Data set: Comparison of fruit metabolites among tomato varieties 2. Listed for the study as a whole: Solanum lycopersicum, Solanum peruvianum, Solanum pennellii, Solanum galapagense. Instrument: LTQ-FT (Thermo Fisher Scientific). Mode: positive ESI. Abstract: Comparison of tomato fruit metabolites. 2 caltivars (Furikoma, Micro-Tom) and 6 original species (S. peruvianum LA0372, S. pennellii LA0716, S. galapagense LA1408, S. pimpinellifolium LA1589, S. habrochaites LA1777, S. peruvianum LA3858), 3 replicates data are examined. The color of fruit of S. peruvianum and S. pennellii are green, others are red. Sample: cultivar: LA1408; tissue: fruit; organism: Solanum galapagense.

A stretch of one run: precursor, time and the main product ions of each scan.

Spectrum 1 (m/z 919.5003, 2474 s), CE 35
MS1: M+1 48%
<pre>
- 303.3151  17
- 422.2113  14
- 562.1063  27
- 595.1954  33
- 607.2281  20
- 611.3463  12
- 623.0706  24
- 641.2839  38
- 659.7110  26
- 663.2490  9
- 664.2952  19
- 677.6237  100
- 680.5655  28
- 756.7106  42
- 823.1143  9
- 848.4622  7
- 900.7869  21
- 901.9837  30
</pre>

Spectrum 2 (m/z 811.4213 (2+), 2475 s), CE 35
<pre>
- 666.3499  11
- 680.2449  41
- 680.9147  12
- 723.0024  14
- 728.0953  6
- 736.4236  18
- 737.0416  100
- 738.0089  5
- 788.5252  20
- 793.4410  5
- 794.1462  7
- 995.4653  5
- 1065.4971  4
- 1066.4585  7
- 1164.5483  8
- 1165.5591  17
- 1166.5553  6
- 1222.5029  8
</pre>

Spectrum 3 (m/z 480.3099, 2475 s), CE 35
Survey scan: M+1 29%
<pre>
- 308.2367  2
- 339.3216  85
- 399.0223  2
- 419.1185  8
- 462.2153  100
</pre>

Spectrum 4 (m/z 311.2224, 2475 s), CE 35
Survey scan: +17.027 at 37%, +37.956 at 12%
<pre>
- 177.0497  7
- 204.1385  25
- 205.0562  11
- 206.0475  11
- 209.1332  5
- 210.2079  11
- 211.1350  9
- 245.1303  22
- 246.0654  73
- 247.1273  47
- 248.1525  39
- 249.1392  6
- 268.9588  20
- 269.9936  40
- 282.1966  5
- 283.0931  65
- 284.1216  100
- 293.3452  12
</pre>

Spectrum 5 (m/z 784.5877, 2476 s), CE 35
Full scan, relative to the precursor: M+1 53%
<pre>
- 320.2238  17
- 372.8727  18
- 502.2908  60
- 504.4509  54
- 520.3809  50
- 522.3130  25
- 525.1158  21
- 554.0748  75
- 555.1920  60
- 559.5501  86
- 575.1877  34
- 582.0450  20
- 599.4975  100
- 605.1827  28
- 649.6005  32
- 682.5243  19
- 719.6450  54
- 766.5736  29
</pre>

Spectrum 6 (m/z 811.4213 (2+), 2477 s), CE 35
<pre>
- 666.2182  9
- 680.4147  56
- 722.7854  10
- 723.4196  3
- 728.5029  3
- 736.9442  100
- 737.9484  3
- 788.3556  14
- 789.1068  7
- 793.6768  11
- 994.4487  3
- 995.5508  4
- 1066.5149  6
- 1164.5574  7
- 1165.5312  14
- 1166.4359  7
- 1222.5159  7
- 1223.5259  4
</pre>

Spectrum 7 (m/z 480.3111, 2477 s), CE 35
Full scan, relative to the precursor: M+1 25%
<pre>
- 308.2881  3
- 319.2485  2
- 339.3260  87
- 399.0291  5
- 419.1194  7
- 462.1175  100
</pre>

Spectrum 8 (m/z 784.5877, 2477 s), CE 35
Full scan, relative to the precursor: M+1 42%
<pre>
- 374.6532  14
- 443.2767  17
- 446.3352  14
- 466.1995  12
- 478.7374  33
- 502.5076  74
- 503.5275  19
- 504.5245  43
- 520.4623  44
- 548.7886  28
- 553.5687  100
- 599.5331  23
- 622.7353  12
- 643.7453  18
- 655.7195  17
- 693.6412  14
- 749.2128  37
- 766.9144  59
</pre>

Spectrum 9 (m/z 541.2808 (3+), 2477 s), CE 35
<pre>
- 491.3220  12
- 497.7019  3
- 509.6561  9
- 525.3756  5
- 525.9907  3
- 582.6149  2
- 679.9589  6
- 736.5433  100
</pre>

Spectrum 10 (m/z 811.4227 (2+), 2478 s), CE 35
<pre>
- 666.4820  14
- 680.2492  62
- 681.0017  20
- 722.8577  13
- 723.6628  4
- 736.7950  100
- 737.4725  33
- 788.3555  14
- 789.0429  11
- 793.5843  8
- 802.2335  4
- 1065.5212  4
- 1066.5365  7
- 1164.6976  7
- 1165.5693  14
- 1166.4874  8
- 1221.7693  4
- 1222.6377  8
</pre>

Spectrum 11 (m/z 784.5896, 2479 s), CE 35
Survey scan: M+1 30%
<pre>
- 364.1791  21
- 478.3840  33
- 502.3310  100
- 504.5787  63
- 515.1367  28
- 520.4569  58
- 522.3847  36
- 554.2147  36
- 559.8797  38
- 560.4933  26
- 599.3528  32
- 601.5291  23
- 643.5068  35
- 654.6788  26
- 656.4820  24
- 702.2115  16
- 766.3936  50
- 775.5068  16
</pre>

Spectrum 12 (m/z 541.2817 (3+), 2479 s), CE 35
<pre>
- 491.3260  14
- 497.7424  4
- 509.7242  10
- 525.5276  6
- 680.0159  5
- 736.4905  100
</pre>

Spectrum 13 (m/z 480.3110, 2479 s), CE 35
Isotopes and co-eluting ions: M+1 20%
<pre>
- 319.3801  4
- 339.3250  96
- 398.9968  4
- 419.2427  8
- 462.0889  100
</pre>

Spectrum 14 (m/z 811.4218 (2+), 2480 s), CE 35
<pre>
- 666.2458  9
- 667.0114  5
- 680.3137  48
- 681.0651  13
- 723.0170  18
- 728.0920  6
- 736.4005  15
- 737.0322  100
- 737.9169  7
- 788.5467  21
- 793.6414  11
- 802.0659  5
- 1065.6931  4
- 1066.5037  7
- 1164.6265  10
- 1165.5518  17
- 1166.4956  7
- 1222.5276  8
</pre>

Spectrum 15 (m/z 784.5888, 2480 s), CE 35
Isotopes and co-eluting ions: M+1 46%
<pre>
- 290.9564  49
- 502.3901  88
- 503.2452  34
- 504.3457  25
- 520.3484  98
- 544.5399  57
- 553.3470  100
- 559.1442  26
- 599.5322  55
- 643.3274  74
- 652.8244  87
- 661.3412  29
- 704.5705  30
- 713.7659  29
- 738.4754  23
- 763.1590  24
- 766.4898  41
- 767.6041  70
</pre>

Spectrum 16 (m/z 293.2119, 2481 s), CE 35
<pre>
- 125.1248  2
- 169.1398  4
- 171.0832  12
- 257.2365  5
- 275.2117  100
</pre>

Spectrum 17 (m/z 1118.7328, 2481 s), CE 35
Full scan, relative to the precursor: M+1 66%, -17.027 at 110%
<pre>
- 430.2835  100
- 496.0639  43
- 610.3071  51
- 1007.0210  33
- 1043.9972  64
</pre>

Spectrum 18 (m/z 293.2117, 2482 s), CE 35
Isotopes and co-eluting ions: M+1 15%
<pre>
- 169.1573  5
- 171.1725  14
- 257.2748  5
- 275.2420  100
</pre>

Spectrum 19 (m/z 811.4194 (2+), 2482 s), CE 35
<pre>
- 666.2467  17
- 667.0062  4
- 680.2459  45
- 681.1100  14
- 722.8079  12
- 728.1522  6
- 736.7792  100
- 737.4477  34
- 788.4223  21
- 794.0381  9
- 994.4182  4
- 1065.3843  4
- 1066.4827  7
- 1164.6719  13
- 1165.4939  18
- 1166.4165  6
- 1221.4969  4
- 1222.5623  8
</pre>

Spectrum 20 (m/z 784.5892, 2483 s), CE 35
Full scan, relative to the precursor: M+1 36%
<pre>
- 387.1630  33
- 425.8576  55
- 434.0241  15
- 455.2738  15
- 502.3409  100
- 503.3799  24
- 504.2762  48
- 505.1461  19
- 519.9275  80
- 522.1231  13
- 578.4306  21
- 586.3651  37
- 599.5059  11
- 601.4169  58
- 643.5878  20
- 727.4985  13
- 752.2787  42
- 766.5010  11
</pre>

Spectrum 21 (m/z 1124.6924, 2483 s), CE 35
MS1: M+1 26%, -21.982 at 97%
<pre>
- 995.6174  5
- 1038.6924  4
- 1066.5176  100
- 1067.5363  4
- 1096.6072  4
- 1106.5986  25
</pre>

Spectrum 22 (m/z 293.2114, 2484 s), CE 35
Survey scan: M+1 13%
<pre>
- 169.1990  5
- 171.1011  15
- 257.2261  5
- 275.1829  100
</pre>

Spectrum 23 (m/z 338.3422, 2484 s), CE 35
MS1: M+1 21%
<pre>
- 121.1110  2
- 125.0630  3
- 128.0084  3
- 135.1255  4
- 139.1721  2
- 151.1680  2
- 153.1957  2
- 156.1667  3
- 163.1865  4
- 170.2034  3
- 184.1101  3
- 205.2281  2
- 219.2462  2
- 240.2469  6
- 254.2645  7
- 268.2953  5
- 303.2976  74
- 321.3440  100
</pre>

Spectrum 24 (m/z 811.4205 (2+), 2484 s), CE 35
<pre>
- 666.3026  9
- 667.0251  3
- 679.9841  15
- 680.6082  33
- 723.0682  10
- 728.0614  6
- 736.9079  100
- 737.9762  4
- 788.4908  14
- 793.6727  9
- 995.4700  3
- 1065.4509  3
- 1066.5361  5
- 1164.4893  6
- 1165.5311  13
- 1166.5117  5
- 1221.6339  2
- 1222.5037  6
</pre>

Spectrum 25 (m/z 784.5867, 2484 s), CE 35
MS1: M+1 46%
<pre>
- 294.0624  20
- 313.3098  24
- 364.2231  16
- 478.8557  11
- 502.2834  100
- 504.5134  42
- 516.3817  18
- 520.3802  68
- 522.4720  20
- 553.3286  14
- 591.5685  13
- 599.5184  61
- 606.9803  16
- 643.4713  35
- 656.3439  15
- 725.1141  15
- 731.3166  16
- 738.3325  24
</pre>

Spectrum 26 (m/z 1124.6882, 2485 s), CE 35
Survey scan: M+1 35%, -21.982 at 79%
<pre>
- 863.8077  2
- 994.5576  2
- 995.5686  7
- 1038.5566  4
- 1065.7634  38
- 1066.6343  100
- 1067.7700  2
- 1096.6577  4
- 1105.7802  8
- 1106.6530  25
</pre>

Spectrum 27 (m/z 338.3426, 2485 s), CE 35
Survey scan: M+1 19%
<pre>
- 111.1142  2
- 121.0846  2
- 123.1658  2
- 125.1156  2
- 128.1259  3
- 163.1408  5
- 170.2080  3
- 177.1843  4
- 191.2462  4
- 209.2233  2
- 212.2703  5
- 226.2335  6
- 240.2911  6
- 254.2876  6
- 268.2711  7
- 303.2991  67
- 321.2831  100
</pre>

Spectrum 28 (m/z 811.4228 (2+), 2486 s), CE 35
<pre>
- 666.1365  11
- 666.9960  6
- 680.3491  69
- 722.7675  14
- 723.4871  4
- 727.7460  4
- 736.7876  100
- 737.5165  36
- 788.5632  22
- 793.7004  13
- 995.5857  5
- 1065.3582  5
- 1066.5841  6
- 1164.5496  5
- 1165.5261  19
- 1166.5696  7
- 1221.3833  5
- 1222.5674  10
</pre>

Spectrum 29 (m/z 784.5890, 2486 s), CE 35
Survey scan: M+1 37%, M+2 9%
<pre>
- 502.3969  77
- 504.3422  100
- 520.4684  40
- 522.3930  30
- 553.7463  37
- 573.4752  44
- 599.3373  63
- 601.8445  25
- 612.3181  19
- 643.3872  19
- 644.0125  22
- 671.3755  47
- 694.0963  20
- 723.4754  24
- 725.2004  58
- 732.0132  41
- 748.1589  41
- 766.1118  41
</pre>

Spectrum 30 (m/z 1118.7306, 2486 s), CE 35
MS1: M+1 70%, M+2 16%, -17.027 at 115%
<pre>
- 497.5447  38
- 736.1364  30
- 826.4150  100
- 833.3848  60
- 836.4333  43
- 861.3577  53
- 862.6097  15
- 892.3127  67
- 990.7175  17
- 1061.1592  40
- 1100.3458  54
</pre>

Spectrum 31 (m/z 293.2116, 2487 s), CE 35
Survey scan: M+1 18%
<pre>
- 169.1501  5
- 171.0630  14
- 257.2459  5
- 275.2131  100
</pre>

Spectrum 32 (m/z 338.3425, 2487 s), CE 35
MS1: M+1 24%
<pre>
- 128.1177  2
- 137.0918  2
- 149.1505  6
- 153.1603  2
- 163.1315  6
- 167.2024  3
- 184.1971  4
- 191.2466  5
- 193.1633  2
- 205.2113  4
- 219.1446  2
- 221.2497  2
- 233.2350  2
- 254.2895  6
- 303.3744  77
- 321.2411  100
</pre>

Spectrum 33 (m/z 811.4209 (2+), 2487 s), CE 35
<pre>
- 666.4356  19
- 679.9966  15
- 680.5996  50
- 722.7761  15
- 723.5223  5
- 736.7734  100
- 737.4820  36
- 788.5414  19
- 793.5139  9
- 794.2190  5
- 995.3389  4
- 1065.4097  4
- 1066.4841  8
- 1164.4507  7
- 1165.4941  22
- 1166.4875  5
- 1222.5746  10
- 1223.6705  3
</pre>

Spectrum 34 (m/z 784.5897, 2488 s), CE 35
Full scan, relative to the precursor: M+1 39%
<pre>
- 387.3176  24
- 443.4434  14
- 492.5643  16
- 502.4592  69
- 504.3443  44
- 520.4893  62
- 558.8434  13
- 559.7349  100
- 599.7288  14
- 601.6224  13
- 642.0809  13
- 644.3382  26
- 709.3486  46
- 723.0229  13
- 726.0274  34
- 727.3430  13
- 751.7836  22
- 766.7883  17
</pre>

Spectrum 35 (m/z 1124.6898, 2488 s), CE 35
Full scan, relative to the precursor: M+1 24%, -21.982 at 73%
<pre>
- 994.6289  6
- 995.5869  7
- 1037.5984  3
- 1038.5857  3
- 1065.6095  81
- 1066.6266  100
- 1067.7368  2
- 1095.6240  3
- 1096.5923  4
- 1105.6433  18
- 1106.6431  25
</pre>

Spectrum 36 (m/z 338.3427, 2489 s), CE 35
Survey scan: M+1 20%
<pre>
- 128.1044  3
- 135.1812  4
- 137.1529  3
- 153.1775  3
- 170.1518  3
- 177.1813  4
- 181.0639  3
- 184.1392  4
- 191.2145  5
- 198.2172  4
- 212.2099  7
- 223.2278  3
- 226.2840  6
- 240.1949  5
- 268.1737  6
- 282.2933  4
- 303.2978  64
- 321.2700  100
</pre>

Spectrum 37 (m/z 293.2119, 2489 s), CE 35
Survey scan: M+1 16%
<pre>
- 169.1115  6
- 171.0903  16
- 257.1467  6
- 275.2046  100
</pre>

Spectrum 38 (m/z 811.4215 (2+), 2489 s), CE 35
<pre>
- 666.2525  12
- 680.3441  50
- 681.4819  4
- 722.7922  11
- 723.4113  5
- 728.0994  7
- 736.3593  17
- 737.0047  100
- 737.9460  4
- 788.4953  22
- 793.5905  9
- 802.0210  4
- 1065.4272  4
- 1066.4672  8
- 1164.5874  9
- 1165.5146  16
- 1166.5413  5
- 1222.5382  7
</pre>

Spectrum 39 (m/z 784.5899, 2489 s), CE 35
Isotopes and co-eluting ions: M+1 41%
<pre>
- 261.1576  33
- 387.2874  29
- 443.4383  15
- 447.5033  14
- 502.2459  77
- 504.3439  54
- 522.3058  25
- 550.7299  16
- 559.5927  36
- 573.4938  28
- 584.2518  18
- 599.6972  56
- 622.7122  14
- 642.1627  24
- 643.4703  75
- 668.6242  28
- 738.0421  19
- 766.4778  100
</pre>

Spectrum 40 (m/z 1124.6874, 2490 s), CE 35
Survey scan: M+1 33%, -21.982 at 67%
<pre>
- 864.5249  2
- 995.5737  7
- 1038.7523  3
- 1066.5529  100
- 1067.5833  3
- 1096.6099  4
- 1105.9882  3
- 1106.6470  20
</pre>

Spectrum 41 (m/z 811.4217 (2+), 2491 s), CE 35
<pre>
- 666.0054  5
- 666.6397  14
- 680.2746  46
- 680.9675  16
- 722.9117  14
- 728.2253  5
- 736.3740  16
- 737.0739  100
- 788.4500  24
- 793.6802  10
- 1065.4301  5
- 1066.4771  6
- 1164.4629  6
- 1165.5093  18
- 1166.5754  5
- 1221.5421  3
- 1222.5986  8
- 1223.6865  3
</pre>

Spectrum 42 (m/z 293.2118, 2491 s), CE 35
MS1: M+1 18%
<pre>
- 125.1431  2
- 169.0278  4
- 171.0797  16
- 257.1869  7
- 275.2162  100
</pre>

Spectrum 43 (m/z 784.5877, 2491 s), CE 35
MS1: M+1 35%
<pre>
- 467.9823  20
- 502.3882  83
- 504.3976  68
- 520.2541  100
- 522.2386  14
- 532.1412  10
- 542.3269  7
- 559.3669  19
- 575.2109  10
- 589.5507  12
- 599.6389  25
- 624.3530  11
- 642.3040  11
- 655.8994  15
- 658.4203  10
- 702.2845  18
- 740.3923  12
- 767.6888  11
</pre>

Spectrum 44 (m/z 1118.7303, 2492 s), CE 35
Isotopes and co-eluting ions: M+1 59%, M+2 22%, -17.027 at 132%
<pre>
- 444.4427  16
- 618.8793  45
- 631.2787  29
- 724.4813  54
- 795.0051  40
- 808.4900  43
- 954.5492  100
- 1021.4075  29
- 1059.5955  71
</pre>

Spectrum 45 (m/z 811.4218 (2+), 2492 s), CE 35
<pre>
- 666.3878  15
- 680.2956  50
- 681.0370  12
- 722.7792  15
- 723.5389  8
- 728.0516  6
- 736.7816  100
- 737.4811  31
- 788.5540  25
- 793.5967  8
- 794.4693  5
- 801.8221  4
- 1066.4585  7
- 1164.5320  9
- 1165.5179  16
- 1166.5598  9
- 1221.6014  6
- 1222.5691  8
</pre>

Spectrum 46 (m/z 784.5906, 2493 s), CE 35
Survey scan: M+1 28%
<pre>
- 335.3043  32
- 337.1991  30
- 477.9803  29
- 478.7846  38
- 484.1320  26
- 502.3757  73
- 504.2571  54
- 513.4387  36
- 520.4977  87
- 522.2751  28
- 560.1218  55
- 591.2886  45
- 599.6896  24
- 643.5181  100
- 650.0630  29
- 697.2485  49
- 752.4117  74
- 765.9756  25
</pre>

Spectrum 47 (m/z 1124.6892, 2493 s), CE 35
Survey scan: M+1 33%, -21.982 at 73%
<pre>
- 863.3853  2
- 864.5488  2
- 994.5012  7
- 995.5544  7
- 1037.5901  3
- 1038.6169  3
- 1065.6167  78
- 1066.6141  100
- 1095.5322  2
- 1096.5371  4
- 1105.5991  18
- 1106.5823  26
</pre>

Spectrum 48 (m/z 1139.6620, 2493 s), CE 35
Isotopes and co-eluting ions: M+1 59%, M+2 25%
<pre>
- 1010.4653  4
- 1053.5742  3
- 1081.5525  100
- 1082.4890  2
- 1111.6831  3
- 1121.5779  39
</pre>

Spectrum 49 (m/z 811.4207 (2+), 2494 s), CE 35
<pre>
- 666.2580  17
- 666.9625  5
- 680.2194  57
- 681.0071  18
- 722.8079  13
- 723.5589  7
- 728.1064  8
- 736.7502  100
- 737.4955  39
- 788.4382  25
- 793.8455  7
- 802.0400  6
- 1065.5227  6
- 1066.4724  9
- 1164.6201  9
- 1165.5367  21
- 1166.6191  9
- 1222.5007  9
</pre>

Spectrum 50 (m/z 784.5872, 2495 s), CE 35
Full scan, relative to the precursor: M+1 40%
<pre>
- 405.0739  66
- 489.7756  25
- 502.3788  100
- 504.4118  96
- 514.2670  16
- 520.3026  52
- 535.4618  19
- 554.0325  47
- 598.9873  27
- 599.6949  38
- 601.2697  33
- 624.6660  32
- 643.4344  56
- 664.6573  20
- 699.1900  24
- 735.8699  62
- 741.1332  24
- 766.7388  18
</pre>

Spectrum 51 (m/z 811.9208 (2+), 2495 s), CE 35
<pre>
- 666.2451  8
- 667.0565  14
- 680.1573  21
- 680.9393  50
- 723.4823  16
- 728.3160  6
- 729.0906  5
- 736.8250  51
- 737.5063  100
- 788.9465  29
- 794.0941  16
- 802.6750  8
- 1067.5081  7
- 1164.4255  6
- 1165.5161  12
- 1166.4893  13
- 1222.5449  6
- 1223.5292  9
</pre>

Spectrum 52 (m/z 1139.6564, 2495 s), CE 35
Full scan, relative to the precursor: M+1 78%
<pre>
- 1010.5029  4
- 1053.5009  3
- 1081.5763  100
- 1082.5459  3
- 1111.5450  3
- 1121.5873  39
</pre>

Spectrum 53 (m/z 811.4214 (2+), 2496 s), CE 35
<pre>
- 666.2357  18
- 667.1577  4
- 680.2180  47
- 680.9247  27
- 722.7913  16
- 723.6143  3
- 736.7832  100
- 737.4897  41
- 788.5164  21
- 793.6354  9
- 801.9421  4
- 995.5131  4
- 1066.4270  8
- 1164.5593  10
- 1165.4918  23
- 1166.5364  6
- 1222.4993  7
- 1223.5798  3
</pre>

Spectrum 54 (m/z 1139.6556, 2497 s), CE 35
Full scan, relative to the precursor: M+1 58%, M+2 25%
<pre>
- 1010.6351  4
- 1053.5439  3
- 1081.5302  100
- 1082.5645  2
- 1111.6903  3
- 1121.5664  41
</pre>

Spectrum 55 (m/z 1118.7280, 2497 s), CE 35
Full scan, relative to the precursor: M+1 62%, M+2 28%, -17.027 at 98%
<pre>
- 394.4476  89
- 430.3885  36
- 610.4365  69
- 827.3195  34
- 862.5483  81
- 956.5077  87
- 982.7878  28
- 1082.3175  100
- 1100.4451  24
</pre>

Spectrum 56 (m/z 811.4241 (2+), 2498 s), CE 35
<pre>
- 665.8372  3
- 666.4947  7
- 680.2491  35
- 681.1183  12
- 722.9636  13
- 728.5503  4
- 736.9233  100
- 737.8832  4
- 788.3118  15
- 789.0820  6
- 793.5934  11
- 995.4307  3
- 1065.4133  3
- 1066.5107  5
- 1164.4531  6
- 1165.4524  16
- 1166.4004  5
- 1222.4600  4
</pre>

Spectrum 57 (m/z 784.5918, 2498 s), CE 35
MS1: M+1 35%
<pre>
- 271.1862  16
- 362.2962  22
- 366.4522  21
- 387.3434  16
- 478.3948  28
- 502.4743  61
- 504.6003  19
- 520.4017  100
- 522.5984  34
- 554.4195  67
- 559.4295  50
- 560.0814  36
- 599.6733  29
- 601.5920  23
- 643.5256  25
- 735.3890  20
- 759.1132  32
- 768.4611  12
</pre>

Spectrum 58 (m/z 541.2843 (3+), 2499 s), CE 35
<pre>
- 491.2913  15
- 497.7049  3
- 509.5549  9
- 510.2073  2
- 525.6501  5
- 582.7370  2
- 626.3176  2
- 679.7352  2
- 680.4047  4
- 736.5289  100
- 737.4200  5
</pre>

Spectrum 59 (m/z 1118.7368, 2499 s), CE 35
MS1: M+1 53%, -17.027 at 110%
<pre>
- 329.1659  14
- 514.2629  26
- 556.6719  25
- 609.9607  22
- 657.2935  15
- 721.9800  42
- 760.4664  39
- 809.3391  23
- 849.3079  25
- 956.4750  100
- 1000.8340  36
- 1005.4019  23
- 1047.3063  12
- 1056.3881  42
</pre>

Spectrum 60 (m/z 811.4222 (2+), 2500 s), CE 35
<pre>
- 666.3965  10
- 680.2377  43
- 681.0328  11
- 722.9648  14
- 727.7948  3
- 728.5391  3
- 736.9183  100
- 737.8632  4
- 788.4186  14
- 789.1836  4
- 793.9885  8
- 995.4128  4
- 1066.4895  7
- 1164.6420  8
- 1165.5940  15
- 1166.5798  4
- 1221.5657  3
- 1222.5580  6
</pre>
